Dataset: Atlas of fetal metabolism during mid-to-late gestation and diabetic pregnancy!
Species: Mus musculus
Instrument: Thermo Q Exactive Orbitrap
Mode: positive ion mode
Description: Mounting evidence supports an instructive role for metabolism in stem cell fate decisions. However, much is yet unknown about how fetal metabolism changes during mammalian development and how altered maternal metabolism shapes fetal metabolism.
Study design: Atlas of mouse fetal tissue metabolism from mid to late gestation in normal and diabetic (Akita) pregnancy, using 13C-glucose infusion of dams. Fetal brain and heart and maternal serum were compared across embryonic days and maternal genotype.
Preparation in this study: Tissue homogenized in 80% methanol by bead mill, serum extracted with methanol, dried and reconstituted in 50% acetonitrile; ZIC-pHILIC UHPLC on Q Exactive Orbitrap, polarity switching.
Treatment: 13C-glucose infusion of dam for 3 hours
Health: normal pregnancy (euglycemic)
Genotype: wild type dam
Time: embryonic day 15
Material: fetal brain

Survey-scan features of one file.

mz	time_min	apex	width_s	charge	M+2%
119.0489	5.91	8.6e4	22	-	-
387.1417	5.91	5.6e4	13	-	-
119.1152	5.91	4.7e4	19	-	-
136.0214	5.91	4.5e4	234	-	-
211.1047	5.91	4.2e4	19	-	-
445.1631	5.91	3.2e4	70	-	-
354.2838	5.91	2.6e4	25	-	-
70.0812	5.91	2.1e4	19	-	-
70.0594	5.91	1.9e4	19	-	-
234.1431	5.96	1.7e5	25	-	-
272.0788	5.96	1.5e5	19	-	-
117.0396	5.96	1.2e5	41	-	-
286.1750	5.96	1.1e5	34	-	-
147.0436	5.96	1.1e5	19	-	-
198.0884	5.96	9.2e4	22	-	-
139.0556	5.96	9.0e4	22	-	-
254.1227	5.96	8.7e4	25	-	-
235.1466	5.96	8.5e4	19	-	-
297.1434	5.96	8.5e4	25	-	-
226.0444	5.96	7.8e4	25	-	-
372.0822	5.96	7.6e4	19	-	-
123.0440	5.96	7.0e4	25	-	-
498.2791	5.96	6.2e4	25	-	-
231.2268	5.96	4.7e4	16	-	-
182.1458	5.96	4.6e4	22	-	-
182.1088	5.96	4.5e4	13	-	-
174.0328	5.96	4.4e4	22	-	-
232.1305	5.96	4.2e4	19	-	-
219.1737	5.96	4.1e4	138	-	-
231.0961	5.96	3.5e4	19	-	-
119.0943	5.96	3.0e4	28	-	-
173.0805	5.96	2.4e4	65	-	-
70.0721	5.96	2.2e4	19	-	-
229.1539	6.01	1.6e5	34	-	-
72.0724	6.01	9.5e4	34	-	-
330.1677	6.01	6.8e4	37	1	-
204.0626	6.01	6.2e4	22	-	-
174.1484	6.01	5.7e4	28	-	-
279.1001	6.01	4.1e4	25	-	-
225.0863	6.01	4.0e4	19	-	-
158.0920	6.07	2.0e5	22	-	-
188.0347	6.07	9.1e4	16	-	-
371.1116	6.07	7.9e4	19	-	-
154.0261	6.07	7.0e4	31	-	-
284.0979	6.07	5.8e4	25	-	-
162.0745	6.07	5.0e4	25	-	-
119.0744	6.07	4.1e4	37	-	-
209.0681	6.07	3.0e4	38	-	-
160.1246	6.12	1.4e5	22	-	-
79.0216	6.12	1.1e5	15	-	-
157.0968	6.12	9.3e4	44	-	-
144.0652	6.12	5.1e4	47	-	-
160.1176	6.12	5.0e4	25	-	-
112.0870	6.17	6.5e4	186	-	-
247.1281	6.17	5.4e4	28	-	-
235.0797	6.17	5.0e4	88	-	-
175.0574	6.17	4.0e4	22	-	-
364.1155	6.17	3.9e4	22	-	-
213.0629	6.22	9.5e4	22	-	-
160.1206	6.22	9.2e4	18	-	-
160.1047	6.22	8.0e4	12	-	-
123.0403	6.22	5.5e4	91	-	-
369.2117	6.22	5.2e4	31	-	-
135.1013	6.22	4.3e4	50	-	-
130.1588	6.27	8.2e4	28	-	-
175.1328	6.27	5.4e4	22	-	-
270.1186	6.27	5.1e4	25	-	-
146.9801	6.27	4.9e4	25	-	-
393.1672	6.27	4.4e4	38	-	-
237.1955	6.27	4.2e4	129	-	-
122.0958	6.27	3.0e4	12	-	-
161.1299	6.32	1.7e5	22	-	-
160.1418	6.32	1.3e5	13	-	-
163.0919	6.32	1.0e5	28	-	-
160.1601	6.32	9.7e4	22	-	-
160.1467	6.32	8.1e4	18	-	-
102.0915	6.32	5.7e4	32	-	-
176.1042	6.32	5.4e4	16	-	-
122.1167	6.32	3.5e4	18	-	-
407.1088	6.32	3.3e4	22	-	-
141.1132	6.32	2.8e4	35	-	-
104.0592	6.32	2.8e4	22	-	-
162.1441	6.38	1.3e5	19	-	-
596.2145	6.38	1.0e5	25	1	-
183.0428	6.38	8.0e4	28	-	-
163.0936	6.38	7.1e4	22	-	-
213.0152	6.38	5.5e4	13	-	-
144.1015	6.38	5.5e4	31	-	-
279.1176	6.38	4.9e4	13	-	-
175.0451	6.38	4.8e4	19	-	-
398.1290	6.38	4.4e4	19	-	-
291.0203	6.38	4.0e4	16	-	-
154.0440	6.38	4.0e4	53	-	-
362.1197	6.38	3.9e4	16	-	-
112.0757	6.38	3.1e4	26	-	-
480.1259	6.38	2.5e4	13	-	-
269.0387	6.43	1.5e5	22	-	-
262.1278	6.43	5.8e4	22	-	-
139.0175	6.43	5.2e4	122	-	-
276.1545	6.43	5.0e4	19	-	-
220.0808	6.43	3.9e4	23	-	-
104.0421	6.43	3.6e4	41	-	-
165.1129	6.43	3.5e4	29	-	-
145.0970	6.43	2.7e4	22	-	-
380.1903	6.43	2.5e4	44	-	-
189.1130	6.43	2.4e4	35	-	-
180.0863	6.49	1.1e5	19	-	-
136.0614	6.49	3.6e4	44	-	-
254.0686	6.49	3.6e4	19	-	-
236.1493	6.49	3.2e4	26	-	-
129.0657	6.49	3.0e4	35	-	-
246.1329	6.49	2.6e4	35	-	-
283.2817	6.49	2.2e4	25	-	-
188.1279	6.49	1.8e4	22	-	-
192.0497	6.54	1.7e5	32	-	-
203.0521	6.54	1.2e5	26	1	-
225.0710	6.54	1.1e5	32	-	-
210.0604	6.54	6.7e4	16	-	-
342.2009	6.54	5.6e4	19	-	-
413.0963	6.54	5.6e4	16	-	-
330.1285	6.54	4.7e4	19	-	-
168.0761	6.54	4.3e4	22	-	-
156.1018	6.54	4.3e4	23	-	-
158.0809	6.54	3.8e4	53	-	-
100.0759	6.54	3.5e4	29	-	-
198.0968	6.54	3.0e4	29	-	-
220.0633	6.54	2.1e4	16	-	-
224.1850	6.54	2.1e4	35	-	-
401.2467	6.54	2.0e4	22	-	-
380.1104	6.54	1.9e4	16	-	-
170.0679	6.54	1.7e4	16	-	-
344.0879	6.59	1.0e5	29	-	-
248.1120	6.59	4.9e4	22	-	-
190.0816	6.59	4.2e4	26	-	-
164.0662	6.59	3.8e4	47	-	-
208.0446	6.59	3.6e4	25	-	-
360.1388	6.59	2.5e4	29	-	-
487.2115	6.59	2.3e4	19	-	-
236.1121	6.59	2.0e4	28	-	-
135.0664	6.59	1.9e4	32	-	-
295.1126	6.59	1.8e4	16	-	-
272.1331	6.59	1.5e4	13	-	-
120.0791	6.65	1.5e5	13	-	-
440.2043	6.65	9.9e4	57	-	-
350.1003	6.65	9.8e4	22	-	-
332.0740	6.65	8.7e4	25	-	-
204.0973	6.65	7.0e4	32	-	-
200.1124	6.65	4.2e4	25	-	-
349.0942	6.65	4.0e4	13	-	-
189.1059	6.65	3.3e4	22	-	-
104.0431	6.65	3.1e4	28	-	-
196.0800	6.65	3.0e4	28	-	-
252.1069	6.65	2.9e4	22	-	-
810.1298	6.65	2.7e4	16	-	-
574.0920	6.65	2.2e4	16	-	-
193.1329	6.65	2.2e4	25	-	-
142.0860	6.65	2.2e4	32	-	-
212.0698	6.65	2.1e4	22	-	-
250.0501	6.70	2.0e5	25	-	-
212.1741	6.70	1.5e5	19	-	-
164.0289	6.70	1.5e5	19	-	-
211.0879	6.70	1.3e5	22	-	-
274.0912	6.70	7.8e4	22	-	-
252.1434	6.70	6.8e4	53	-	-
292.1017	6.70	6.4e4	19	-	-
372.0824	6.70	6.2e4	22	-	-
208.0778	6.70	5.4e4	16	-	-
277.0883	6.70	5.3e4	19	-	-
209.0682	6.70	4.3e4	22	-	-
228.1224	6.70	4.0e4	44	-	-
219.0970	6.70	4.0e4	25	-	-
349.1887	6.70	3.2e4	22	-	-
432.2345	6.70	3.0e4	22	-	-
382.1988	6.70	3.0e4	25	-	-
429.1574	6.70	2.9e4	13	-	-
345.1676	6.70	2.8e4	13	-	-
349.0497	6.70	2.6e4	12	-	-
401.1750	6.70	2.6e4	16	-	-
309.0409	6.70	2.4e4	12	-	-
215.1020	6.70	2.2e4	25	-	-
190.1182	6.70	1.9e4	19	-	-
184.0892	6.70	1.9e4	13	-	-
118.1003	6.70	1.7e4	25	-	-
406.1306	6.75	2.0e5	22	1	-
205.1178	6.75	1.9e5	22	-	-
120.0713	6.75	1.8e5	19	-	-
176.1276	6.75	1.5e5	22	-	-
212.0640	6.75	1.4e5	22	-	-
120.0736	6.75	1.1e5	12	-	-
314.0835	6.75	1.0e5	19	-	-
193.0943	6.75	9.9e4	25	-	-
384.1485	6.75	8.9e4	28	-	-
212.1081	6.75	7.5e4	32	-	-
213.0844	6.75	7.5e4	16	-	-
212.0534	6.75	6.4e4	28	-	-
380.1499	6.75	6.4e4	12	-	-
102.0277	6.75	4.7e4	16	-	-
411.1596	6.75	4.7e4	16	-	-
260.1709	6.75	4.5e4	22	-	-
221.0417	6.75	4.1e4	22	-	-
155.0423	6.75	4.1e4	19	-	-
422.1044	6.75	4.1e4	19	-	-
212.1387	6.75	3.9e4	25	-	-
423.1815	6.75	3.2e4	41	-	-
327.1022	6.75	2.7e4	16	-	-
301.1415	6.75	2.4e4	22	-	-
416.1546	6.75	2.2e4	13	-	-
330.0571	6.75	2.1e4	12	-	-
210.0966	6.75	2.1e4	22	-	-
186.1232	6.75	2.1e4	19	-	-
329.0038	6.75	2.0e4	35	-	-
358.1960	6.80	1.8e5	19	1	-
332.0940	6.80	1.5e5	16	-	-
233.0624	6.80	1.5e5	19	-	-
213.0938	6.80	1.2e5	41	-	-
198.0424	6.80	1.1e5	19	-	-
174.0757	6.80	1.1e5	19	-	-
503.2067	6.80	9.3e4	19	1	-
312.1155	6.80	9.2e4	16	-	-
302.1338	6.80	9.1e4	16	-	-
429.1701	6.80	8.9e4	16	-	-
181.0327	6.80	8.6e4	16	-	-
84.0448	6.80	7.7e4	22	-	-
236.0724	6.80	6.2e4	19	-	-
232.0421	6.80	6.1e4	22	-	-
302.1433	6.80	5.9e4	19	-	-
187.1072	6.80	5.2e4	19	-	-
146.1647	6.80	5.0e4	79	-	-
176.0912	6.80	4.9e4	41	-	-
173.0917	6.80	4.5e4	35	-	-
234.0661	6.80	4.3e4	16	-	-
235.0691	6.80	3.7e4	12	-	-
487.2778	6.80	3.5e4	16	-	-
208.0634	6.80	3.3e4	19	-	-
373.2068	6.80	3.0e4	16	-	-
502.2740	6.80	2.9e4	19	-	-
168.0685	6.80	2.9e4	25	-	-
173.0805	6.80	2.7e4	32	-	-
402.1887	6.80	2.2e4	12	-	-
244.1171	6.80	2.2e4	32	-	-
212.1290	6.85	2.1e5	25	1	-
120.0474	6.85	2.1e5	16	-	-
121.0625	6.85	2.0e5	22	-	-
212.1769	6.85	1.9e5	22	-	-
212.0619	6.85	1.8e5	35	-	-
189.0864	6.85	1.7e5	22	1	-
212.1050	6.85	1.7e5	41	-	-
279.0465	6.85	1.1e5	9	-	-
239.1229	6.85	9.1e4	16	-	-
383.0851	6.85	8.7e4	22	-	-
308.0899	6.85	6.3e4	35	-	-
212.0778	6.85	4.8e4	25	-	-
346.1232	6.85	4.7e4	16	-	-
228.1072	6.85	4.4e4	44	-	-
231.0970	6.85	4.3e4	22	-	-
441.1534	6.85	4.1e4	19	-	-
245.1126	6.85	4.1e4	35	-	-
250.0845	6.85	3.8e4	16	-	-
218.1494	6.85	3.6e4	12	-	-
102.0444	6.85	3.1e4	16	-	-
732.5502	6.85	2.4e4	32	-	-
207.1236	6.85	2.1e4	32	-	-
194.1384	6.85	1.5e4	28	-	-
360.1485	6.91	1.8e5	16	-	-
523.0466	6.91	1.4e5	16	-	-
401.2130	6.91	1.2e5	19	-	-
266.1223	6.91	9.2e4	16	-	-
148.0600	6.91	8.5e4	28	-	-
120.0751	6.91	7.4e4	16	-	-
212.1111	6.91	5.0e4	31	-	-
212.1169	6.91	3.7e4	19	-	-
188.1752	6.91	2.5e4	25	-	-
247.1394	6.96	1.8e5	18	-	-
219.1334	6.96	1.5e5	16	-	-
280.0910	6.96	1.3e5	16	-	-
188.1025	6.96	1.2e5	25	-	-
233.1125	6.96	9.3e4	19	-	-
212.1031	6.96	9.2e4	44	-	-
223.0806	6.96	8.9e4	16	-	-
328.1129	6.96	8.7e4	13	-	-
370.0935	6.96	5.4e4	13	-	-
195.0874	6.96	4.7e4	44	-	-
385.1527	7.01	1.2e5	13	-	-
184.0728	7.06	2.0e5	18	-	-
283.1091	7.06	1.7e5	15	-	-
86.0604	7.06	1.1e5	25	-	-
104.1072	7.11	2.2e5	12	-	-
258.0830	7.11	1.9e5	15	-	-
251.1428	7.11	1.9e5	15	-	-
398.0320	7.11	1.5e5	24	-	-
751.0930	7.11	1.4e5	15	-	-
273.0174	7.11	1.3e5	12	-	-
110.0073	7.11	1.2e5	18	-	-
633.1520	7.11	1.1e5	12	-	-
252.0340	7.16	1.6e5	18	-	-
508.1375	7.16	1.3e5	18	-	-
90.0327	7.20	9.4e4	27	-	-
258.0749	7.30	1.9e5	36	-	-
263.1906	7.30	1.8e5	15	-	-
263.0968	7.30	1.6e5	15	-	-
598.0973	7.30	1.5e5	12	-	-
115.0500	7.30	9.9e4	22	-	-
90.0779	7.30	8.6e4	27	-	-
272.0901	7.36	2.2e5	21	-	-
479.1381	7.36	1.8e5	16	-	-
249.1552	7.36	1.8e5	24	-	-
361.1639	7.36	1.7e5	22	-	-
90.0462	7.36	1.4e5	27	-	-
333.5638	7.36	1.0e5	25	-	-
90.0457	7.36	8.4e4	30	-	-
263.2575	7.41	1.8e5	13	-	-
84.0446	7.46	2.2e5	24	-	-
129.0657	7.46	1.9e5	21	-	-
325.1532	7.46	9.9e4	33	-	-
123.0554	7.51	2.2e5	31	-	-
101.0712	7.56	1.5e5	33	-	-
439.1592	7.56	1.4e5	12	-	-
295.1514	7.56	1.2e5	12	-	-
344.1668	7.56	1.0e5	36	-	-
768.1193	7.61	1.7e5	12	-	-
358.1630	7.61	1.6e5	15	-	-
152.0928	7.61	1.6e5	21	-	-
88.0761	7.61	8.0e4	175	-	-
273.0739	7.66	1.1e5	18	-	-
179.0480	7.66	9.9e4	15	-	-
308.2331	7.71	1.7e5	18	-	-
227.1130	7.71	1.4e5	15	-	-
288.0737	7.71	1.4e5	27	-	-
308.0715	7.71	1.3e5	15	-	-
309.1283	7.71	1.0e5	21	-	-
519.1768	7.71	9.5e4	18	-	-
76.0212	7.71	5.3e4	12	-	-
104.0559	7.76	1.5e5	12	-	-
523.1453	7.76	1.3e5	21	-	-
105.0860	7.76	8.1e4	21	-	-
106.0894	7.76	6.6e4	12	-	-
148.0137	7.81	1.4e5	30	-	-
148.0553	7.81	1.3e5	21	-	-
513.1375	7.81	1.3e5	33	-	-
150.1152	7.81	9.9e4	21	-	-
367.2158	7.81	8.9e4	21	-	-
149.1120	7.81	8.8e4	21	-	-
361.1816	7.81	8.4e4	18	-	-
89.0704	7.81	5.0e4	27	-	-
148.0539	7.86	1.9e5	21	-	-
287.1357	7.86	1.7e5	24	-	-
198.0521	7.86	1.4e5	15	-	-
104.0790	7.86	1.3e5	12	-	-
148.0418	7.86	1.2e5	15	-	-
184.2812	7.86	1.1e5	18	-	-
104.0859	7.86	1.1e5	12	-	-
104.0637	7.86	1.1e5	21	-	-
367.0651	7.86	9.9e4	18	-	-
149.0603	7.86	9.6e4	18	-	-
149.0146	7.86	6.5e4	18	-	-
425.0426	7.86	5.7e4	33	-	-
148.0356	7.86	5.3e4	21	-	-
103.0585	7.91	9.8e4	27	-	-
80.9732	7.91	9.4e4	15	-	-
91.7836	7.91	7.1e4	18	-	-
297.1467	7.91	6.2e4	30	-	-
71.0728	7.91	6.2e4	27	-	-
339.1067	7.96	2.1e5	21	-	-
367.3255	7.96	1.9e5	21	-	-
86.0961	7.96	1.6e5	24	-	-
156.0415	7.96	1.2e5	21	-	-
104.0845	7.96	7.6e4	33	-	-
514.1374	7.96	5.7e4	24	-	-
98.9818	7.96	5.3e4	33	-	-
331.0683	7.96	4.7e4	24	-	-
389.1201	8.01	2.1e5	21	-	-
366.9474	8.01	1.2e5	15	-	-
353.1076	8.01	1.2e5	15	-	-
191.1637	8.01	9.2e4	172	-	-
150.0174	8.01	7.4e4	30	-	-
421.1097	8.01	6.3e4	18	-	-
582.2093	8.06	1.6e5	15	-	-
222.0284	8.06	1.4e5	27	-	-
336.1392	8.06	1.3e5	21	-	-
164.0913	8.06	7.1e4	28	-	-
125.0709	8.06	4.3e4	278	-	-
144.0652	8.11	1.4e5	28	-	-
116.0342	8.11	1.2e5	21	-	-
111.0554	8.11	3.9e4	43	-	-
279.1178	8.17	1.4e5	18	-	-
246.0787	8.17	1.4e5	31	-	-
88.0397	8.17	1.3e5	18	-	-
428.1774	8.17	1.3e5	18	-	-
301.1260	8.17	1.1e5	18	-	-
359.1202	8.17	9.8e4	15	-	-
102.1280	8.17	6.5e4	18	-	-
271.1031	8.17	6.3e4	18	-	-
113.0710	8.17	6.1e4	21	-	-
359.1469	8.17	4.9e4	21	-	-
179.0651	8.17	4.4e4	12	-	-
198.0366	8.22	2.2e5	21	-	-
378.0686	8.22	1.9e5	18	-	-
511.0950	8.22	1.4e5	15	-	-
137.0545	8.22	1.4e5	24	-	-
212.0832	8.22	9.6e4	15	-	-
